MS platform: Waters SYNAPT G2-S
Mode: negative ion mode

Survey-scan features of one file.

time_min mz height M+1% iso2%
2.47 414.119 3.3e3 - -
2.47 212.093 2.9e3 - -
2.47 281.099 1.8e3 21 -
2.47 483.093 1.1e3 - -
2.47 333.152 1.1e3 - -
2.47 271.164 9.5e2 - -
2.47 276.090 9.0e2 - -
2.47 479.079 5.3e2 - -
2.47 351.127 5.2e2 - -
2.47 229.107 4.2e2 - -
2.47 425.164 4.0e2 - -
2.47 244.009 3.8e2 - -
2.48 259.027 2.4e3 - -
2.48 364.045 2.1e3 26 -
2.48 243.135 9.3e2 - -
2.48 242.103 9.1e2 - -
2.48 188.038 6.6e2 - -
2.48 214.108 6.2e2 - -
2.48 211.096 6.1e2 - -
2.48 351.017 4.9e2 - -
2.50 170.082 3.1e3 - -
2.50 240.123 2.9e3 - -
2.50 228.124 1.2e3 - -
2.50 157.086 1.1e3 - -
2.50 263.112 1.0e3 - -
2.50 358.053 1.0e3 - -
2.50 322.127 8.7e2 - -
2.50 405.071 8.7e2 - -
2.50 321.056 6.7e2 - -
2.50 714.985 4.3e2 - -
2.52 113.024 3.1e3 - -
2.52 217.107 2.5e3 - -
2.52 405.210 1.9e3 - -
2.52 495.971 1.8e3 - -
2.52 289.037 1.3e3 - -
2.52 456.153 1.1e3 - -
2.52 308.116 7.8e2 - -
2.52 499.084 7.6e2 - -
2.52 371.095 6.1e2 - -
2.52 429.087 5.2e2 - -
